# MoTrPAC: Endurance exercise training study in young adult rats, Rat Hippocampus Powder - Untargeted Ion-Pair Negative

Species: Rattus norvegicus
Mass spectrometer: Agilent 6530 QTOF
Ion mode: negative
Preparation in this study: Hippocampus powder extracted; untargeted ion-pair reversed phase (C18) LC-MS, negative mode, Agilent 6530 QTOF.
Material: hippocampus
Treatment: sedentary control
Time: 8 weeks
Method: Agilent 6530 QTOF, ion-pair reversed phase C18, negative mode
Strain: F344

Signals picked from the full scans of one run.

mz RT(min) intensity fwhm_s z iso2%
642.988 1.01 1.1e4 3 - -
201.026 1.01 7.6e3 3 - -
479.011 1.09 1.2e4 4 - -
494.987 1.09 8.2e3 5 - -
463.037 1.09 8.0e3 4 - -
381.029 1.09 5.5e3 4 - -
305.041 1.11 1.9e4 6 1 -
1120.854 1.11 6.9e3 5 - -
201.038 1.11 6.2e3 4 - -
141.025 1.12 1.2e5 7 1 -
696.972 1.12 1.2e5 5 1 33
614.964 1.12 1.2e5 5 1 33
712.946 1.12 1.2e5 6 1 42
794.955 1.12 1.2e5 5 1 45
598.989 1.12 9.9e4 5 1 22
810.930 1.12 9.5e4 5 1 52
892.936 1.12 9.0e4 6 1 47
778.980 1.12 8.6e4 5 1 34
876.963 1.12 7.7e4 5 1 40
630.939 1.12 7.4e4 5 1 43
680.997 1.12 7.0e4 5 1 27
974.945 1.12 6.7e4 5 1 50
728.922 1.12 6.6e4 5 1 44
516.982 1.12 6.6e4 5 1 25
990.920 1.12 6.5e4 5 1 54
908.912 1.12 6.3e4 5 1 53
418.999 1.12 6.0e4 5 1 17
532.956 1.12 5.5e4 5 1 32
434.974 1.12 5.3e4 5 1 24
1072.928 1.12 4.9e4 5 1 57
958.970 1.12 4.6e4 5 1 40
860.988 1.12 4.5e4 5 1 35
583.014 1.12 4.4e4 5 1 18
826.905 1.12 4.4e4 5 1 58
501.007 1.12 4.4e4 5 1 17
321.016 1.12 4.3e4 5 1 9
1088.902 1.12 4.0e4 6 1 69
1006.895 1.12 4.0e4 5 1 65
336.991 1.12 3.9e4 5 1 16
1056.953 1.12 3.7e4 5 1 60
157.000 1.12 3.7e4 6 - -
403.024 1.12 3.5e4 5 1 11
1170.910 1.12 3.2e4 5 1 65
1154.935 1.12 2.9e4 5 1 63
1186.886 1.12 2.4e4 5 1 79
665.022 1.12 2.4e4 5 1 27
924.887 1.12 2.4e4 6 1 71
1104.879 1.12 2.2e4 5 1 77
450.948 1.12 2.2e4 6 1 30
1040.977 1.12 2.1e4 5 1 50
646.914 1.12 2.1e4 5 1 48
1138.957 1.12 2.1e4 6 1 52
239.008 1.12 1.9e4 5 - -
548.931 1.12 1.6e4 5 1 40
485.031 1.12 1.6e4 6 1 -
223.033 1.12 1.6e4 6 1 -
352.966 1.12 1.5e4 5 1 30
744.897 1.12 1.5e4 6 1 52
1022.869 1.12 1.4e4 6 1 70
59.018 1.12 1.3e4 10 - -
567.038 1.12 1.2e4 6 1 -
896.937 1.12 1.0e4 7 1 -
814.929 1.12 1.0e4 5 1 -
842.880 1.12 9.1e3 5 - -
1092.901 1.12 8.7e3 6 1 -
1025.001 1.12 8.6e3 5 1 -
387.048 1.12 8.5e3 6 - -
912.912 1.12 8.4e3 5 1 24
798.954 1.12 8.3e3 5 1 -
716.945 1.12 8.1e3 6 - -
1010.894 1.12 7.8e3 6 - -
732.921 1.12 7.3e3 5 - -
1157.938 1.12 6.8e3 7 1 -
880.962 1.12 6.8e3 5 - -
1174.911 1.12 6.7e3 6 1 -
830.903 1.12 6.6e3 5 - -
1081.916 1.12 6.6e3 7 1 31
1190.887 1.12 6.5e3 5 1 -
700.973 1.12 6.4e3 5 - -
1122.850 1.12 6.4e3 6 - -
1121.919 1.12 6.2e3 6 - -
1032.925 1.12 6.1e3 5 1 -
1196.931 1.12 5.8e3 7 1 -
1113.932 1.12 5.7e3 6 - -
1162.922 1.12 5.6e3 5 2 -
1024.929 1.12 5.6e3 5 - -
829.037 1.12 5.5e3 5 - -
844.879 1.12 5.5e3 6 - -
1064.939 1.12 5.4e3 8 1 91
634.938 1.12 5.3e3 6 - -
940.863 1.12 5.3e3 5 - -
1129.910 1.12 5.2e3 6 - -
847.012 1.12 5.1e3 5 - -
1147.941 1.12 5.1e3 8 1 -
763.005 1.14 3.9e4 5 1 29
942.993 1.14 2.0e4 6 1 40
845.011 1.14 1.7e4 6 - -
1122.981 1.14 9.9e3 5 1 -
1105.938 1.14 6.5e3 7 - -
1080.920 1.14 5.0e3 5 - -
145.062 1.22 3.4e4 3 1 -
214.049 1.22 1.2e4 3 - -
471.151 1.22 5.9e3 3 - -
659.267 1.22 5.0e3 4 - -
381.110 1.24 5.5e4 6 1 7
402.165 1.24 2.1e4 4 1 -
721.180 1.24 1.1e4 4 - -
631.139 1.26 4.2e4 4 - -
756.154 1.26 4.1e4 4 - -
874.095 1.26 3.9e4 4 - -
499.051 1.26 3.7e4 5 1 19
749.081 1.26 3.7e4 4 - -
881.167 1.26 3.5e4 4 - -
624.066 1.26 3.0e4 4 - -
1006.183 1.26 2.8e4 4 1 -
506.124 1.26 1.7e4 5 - -
964.137 1.26 1.6e4 4 - -
876.094 1.26 1.5e4 4 - -
839.121 1.26 1.5e4 4 - -
1138.267 1.26 1.4e4 4 1 32
1133.195 1.26 1.4e4 4 - -
971.209 1.26 1.2e4 4 - -
589.093 1.26 1.1e4 4 - -
883.165 1.26 1.1e4 4 - -
846.193 1.26 1.1e4 4 - -
1096.223 1.26 9.9e3 4 - -
758.152 1.26 9.2e3 4 - -
633.137 1.26 8.6e3 4 1 -
357.072 1.26 6.5e3 5 - -
630.121 1.27 3.7e4 3 - -
755.136 1.27 2.5e4 6 - -
887.220 1.27 2.3e4 3 - -
762.207 1.27 2.0e4 3 - -
720.163 1.27 7.4e3 3 - -
374.037 1.27 5.1e3 4 - -
249.022 1.29 8.3e4 6 1 10
636.176 1.29 3.6e4 4 - -
505.106 1.29 3.5e4 4 - -
892.260 1.29 2.6e4 3 1 -
886.204 1.29 2.4e4 3 - -
637.191 1.29 2.3e4 4 - -
761.191 1.29 1.8e4 3 - -
768.261 1.29 1.2e4 4 - -
1148.343 1.29 9.9e3 4 - -
1023.329 1.29 7.7e3 3 1 -
1155.402 1.29 6.6e3 3 - -
595.147 1.29 6.4e3 3 - -
124.008 1.31 9.1e4 10 1 4
511.161 1.31 2.9e4 5 1 11
773.300 1.31 2.5e4 6 1 -
905.384 1.31 1.8e4 5 1 13
898.314 1.31 1.6e4 7 1 29
1160.454 1.31 1.3e4 4 1 38
643.248 1.31 1.1e4 5 1 -
767.246 1.31 1.1e4 4 - -
380.091 1.31 1.0e4 5 - -
79.958 1.31 9.5e3 9 - -
642.231 1.31 9.4e3 6 - -
1029.384 1.31 7.2e3 3 1 -
779.355 1.32 1.4e5 5 1 11
1172.562 1.32 6.4e4 5 1 22
648.286 1.32 3.7e4 5 1 -
386.147 1.32 2.7e4 5 - -
1178.617 1.32 2.4e4 5 1 17
517.216 1.32 2.0e4 5 - -
904.369 1.32 1.8e4 5 - -
255.077 1.32 1.3e4 5 - -
1166.508 1.32 1.3e4 4 1 31
910.423 1.32 1.2e4 5 1 24
523.271 1.32 1.1e4 5 1 -
387.164 1.32 1.1e4 6 1 -
1035.439 1.32 9.5e3 4 1 20
916.478 1.32 9.2e3 5 - -
518.225 1.32 5.2e3 5 - -
654.340 1.34 2.2e4 5 1 5
785.410 1.34 1.8e4 5 1 -
392.201 1.34 1.7e4 5 1 -
130.063 1.34 1.5e4 6 - -
261.132 1.34 9.0e3 4 - -
88.041 1.34 8.4e3 6 - -
851.401 1.36 1.1e4 4 1 -
595.317 1.36 7.7e3 4 - -
466.124 1.37 9.9e3 5 1 -
585.217 1.41 8.7e3 4 - -
464.097 1.42 1.3e4 14 - -
736.186 1.42 1.0e4 6 1 6
595.166 1.42 7.9e3 5 1 -
323.078 1.42 7.6e3 11 1 -
726.236 1.42 6.2e3 4 1 -
281.031 1.44 1.6e4 14 - -
140.012 1.44 1.1e4 16 1 -
877.205 1.44 5.4e3 5 1 -
605.116 1.52 1.2e4 14 1 7
1028.173 1.52 5.5e3 12 1 19
845.107 1.54 7.0e3 12 1 11
887.155 1.56 7.1e3 12 1 13
444.032 1.56 5.5e3 16 - -
980.017 1.66 4.1e5 4 1 4
1037.931 1.66 3.4e4 4 1 -
982.992 1.66 2.6e4 4 1 -
955.971 1.66 1.5e4 4 - -
1051.947 1.66 1.1e4 4 1 -
1061.015 1.66 7.9e3 4 1 26
957.971 1.66 5.1e3 5 1 -
135.032 2.02 5.8e3 13 - -
151.027 2.21 1.5e4 15 1 -
283.164 2.37 5.2e3 7 - -
436.243 2.37 5.2e3 7 - -
374.157 2.39 2.6e4 8 1 -
396.139 2.39 1.2e4 9 1 -
380.177 2.39 5.6e3 9 1 -
561.171 2.39 5.3e3 8 1 34
243.063 2.41 3.0e4 10 1 3
487.132 2.42 3.0e4 11 1 6
116.929 2.49 9.3e3 60 - -
115.921 3.64 8.0e3 16 - -
245.971 3.65 2.0e4 22 1 7
201.981 3.70 5.4e3 20 - -
146.046 3.72 5.6e4 10 - -
215.961 3.72 9.4e3 18 - -
414.127 3.72 5.2e3 14 - -
183.971 3.74 2.0e4 20 - -
99.926 3.74 5.1e3 21 - -
102.057 3.75 9.0e3 9 1 -
331.047 3.77 5.5e3 22 1 -
132.924 3.79 8.3e3 18 - -
132.030 4.22 5.3e3 13 1 -
231.956 4.27 1.1e4 11 1 4
99.926 4.27 5.9e3 11 - -
115.921 4.28 1.5e4 9 - -
132.924 4.28 9.2e3 9 - -
143.976 4.30 5.8e3 10 1 -
116.929 4.65 6.2e3 20 - -
158.939 4.68 5.3e3 41 - -
487.100 4.88 1.1e4 16 1 -
547.121 4.92 1.4e4 14 1 -
445.053 5.23 1.1e4 11 1 -
547.084 5.55 5.3e3 5 - -
273.038 5.57 3.3e4 6 1 2
175.025 5.68 1.3e4 8 - -
134.047 5.68 1.2e4 7 - -
266.090 5.68 5.4e3 7 1 -
440.106 5.70 3.9e4 9 1 4
533.186 5.70 2.9e4 7 1 6
173.009 5.70 7.7e3 9 - -
586.097 5.72 1.8e4 8 1 14
493.017 5.73 7.4e3 10 1 13
1087.323 5.73 5.3e3 7 1 23
380.029 5.73 5.3e3 8 1 18
511.028 5.75 6.0e3 11 1 -
980.017 5.78 3.4e5 4 1 4
955.971 5.78 1.4e4 3 1 37
1023.978 5.78 1.3e4 10 1 -
982.994 5.78 1.2e4 4 1 -
966.002 5.78 7.4e3 4 1 -
961.993 5.78 6.1e3 4 - -
1094.011 5.78 5.7e3 4 - -
191.020 5.86 1.6e4 7 1 -
147.030 5.86 6.7e3 7 - -
500.126 5.88 3.3e4 4 1 6
518.136 5.88 1.2e4 4 1 5
209.031 5.88 7.6e3 9 - -
308.099 5.90 2.7e4 5 1 3
617.204 5.90 2.0e4 5 1 9
554.149 5.91 1.8e4 4 - -
245.043 5.91 1.0e4 4 1 -
406.076 5.93 1.2e4 3 1 -
582.068 5.93 8.4e3 4 1 -
639.766 5.95 8.0e3 5 - -
680.044 5.95 6.6e3 4 1 -
560.141 5.95 5.4e3 6 1 -
541.789 5.95 5.2e3 5 - -
194.947 5.96 6.0e4 5 - -
96.970 5.96 3.6e4 4 - -
292.924 5.96 3.0e4 6 - -
176.936 5.96 2.5e4 4 - -
390.901 5.96 2.1e4 4 - -
78.960 5.96 1.4e4 5 - -
488.877 5.96 1.2e4 4 - -
586.855 5.96 7.2e3 4 - -
957.970 6.05 5.8e3 24 - -
134.895 6.11 1.5e4 18 - -
955.972 6.15 1.6e4 25 - -
519.052 6.23 1.4e4 12 - -
801.064 6.25 6.3e3 12 1 -
639.011 6.25 5.3e3 13 - -
1010.027 6.45 1.1e4 16 1 7
625.032 6.70 6.2e3 6 1 -
431.037 6.70 5.7e3 8 1 -
343.020 6.73 3.7e4 6 1 3
537.016 6.73 2.8e4 7 1 5
709.029 6.73 1.3e4 6 1 8
171.007 6.73 1.3e4 10 1 -
903.024 6.73 1.2e4 6 1 10
731.011 6.73 1.0e4 7 1 -
365.002 6.73 7.0e3 9 - -
515.034 6.73 6.9e3 6 - -
1097.020 6.73 5.8e3 7 1 13
1091.004 6.73 5.3e3 6 1 23
558.998 6.73 5.0e3 8 1 -
828.988 6.73 5.0e3 7 1 -
672.085 6.81 2.4e4 5 1 10
270.932 6.81 5.6e3 5 - -
478.090 6.83 1.3e5 7 1 8
500.072 6.83 2.7e4 6 1 12
829.136 6.83 1.3e4 5 1 -
823.122 6.83 1.1e4 8 1 18
1136.220 6.83 9.5e3 5 1 32
1001.150 6.83 9.0e3 4 1 24
566.106 6.83 7.5e3 8 1 -
979.166 6.83 6.2e3 7 - -
1152.188 6.83 5.8e3 5 - -
598.048 6.83 5.8e3 4 - -
807.155 6.85 4.7e4 7 - -
964.206 6.85 1.6e4 10 1 23
651.110 6.85 1.4e4 11 1 18
980.171 6.85 1.0e4 10 1 20
809.156 6.85 8.3e3 7 1 -
657.124 6.85 8.1e3 15 1 21
306.077 6.86 5.8e5 9 1 6
635.142 6.86 1.6e5 12 1 14
958.190 6.86 1.5e4 9 1 29
272.089 6.86 1.2e4 9 1 -
733.118 6.86 9.3e3 12 1 18
976.163 6.86 9.1e3 9 1 71
669.079 6.86 6.9e3 12 1 56
1159.789 6.86 5.1e3 5 2 -
613.160 6.88 2.9e5 7 1 14
942.224 6.88 7.4e3 8 1 30
498.103 6.90 7.7e3 6 1 -
191.020 6.90 6.0e3 7 - -
328.059 6.93 1.4e4 16 1 7
607.132 6.93 7.8e3 9 1 11
418.069 6.95 1.4e4 9 1 10
1076.200 6.95 6.8e3 10 1 29
440.051 6.96 1.7e4 10 1 12
763.101 6.96 1.1e4 9 1 19
476.075 6.96 7.4e3 14 1 -
881.110 6.98 7.1e3 9 1 18
769.116 7.00 1.1e4 10 1 20
536.096 7.01 1.9e4 7 1 10
558.078 7.03 6.7e3 6 1 -
1010.210 7.15 5.0e3 6 1 29
796.075 7.16 1.5e4 9 1 9
969.185 7.16 7.9e3 9 1 16
774.094 7.18 7.2e4 7 1 7
760.077 7.18 3.8e4 10 1 12
892.120 7.18 1.2e4 8 1 17
834.114 7.18 9.7e3 9 1 10
762.028 7.18 7.2e3 11 1 -
662.102 7.20 3.1e5 9 1 7
540.054 7.20 1.8e5 9 1 4
993.657 7.20 4.6e4 7 2 -
1004.647 7.21 9.7e3 8 2 -
932.633 7.21 5.0e3 7 2 -
744.104 7.23 2.1e4 11 1 7
684.083 7.23 1.6e4 12 1 -
782.060 7.25 6.3e3 15 1 -
562.036 7.25 6.3e3 11 1 -
725.097 7.26 8.7e3 12 1 -
985.154 7.30 3.1e4 7 1 14
922.132 7.30 1.5e4 7 1 10
692.113 7.30 1.3e4 7 1 -
1007.135 7.31 1.3e4 7 1 -
944.114 7.31 5.4e3 8 1 13
146.966 7.36 6.4e3 12 - -
1024.004 7.49 5.0e3 7 1 -
221.031 7.61 5.5e3 7 1 -
146.966 7.66 7.2e3 8 - -
378.098 7.69 6.2e3 6 1 -
638.128 7.71 5.6e3 5 1 10
519.052 7.73 6.2e3 7 1 -
259.023 7.74 5.9e3 7 - -
429.020 7.78 5.4e3 6 - -
493.026 7.86 3.5e4 7 1 4
323.028 7.86 1.7e4 8 1 -
583.058 7.86 1.4e4 8 1 7
515.008 7.86 9.8e3 7 1 -
647.064 7.88 1.1e5 7 1 7
971.099 7.88 1.4e4 5 1 15
839.044 7.88 9.5e3 6 1 13
861.025 7.88 7.0e3 7 1 13
1163.077 7.88 5.2e3 5 1 16
669.045 7.89 1.5e4 6 1 -
993.080 7.89 1.1e4 6 1 14
1015.063 7.89 6.5e3 6 1 19
671.044 7.98 2.1e4 8 - -
1080.077 8.03 9.1e3 5 - -
696.092 8.06 5.2e3 4 - -
1111.149 8.08 8.6e3 5 - -
146.966 8.13 7.4e3 25 - -
513.256 8.33 6.8e3 8 1 -
473.261 8.44 7.2e3 5 1 -
800.078 8.48 7.0e3 5 - -
59.959 8.53 8.1e3 7 - -
708.137 8.53 7.7e3 9 - -
693.119 8.54 1.7e6 8 1 6
1040.183 8.54 7.5e5 8 1 12
346.056 8.54 1.0e5 11 1 3
565.166 8.54 2.0e4 8 1 6
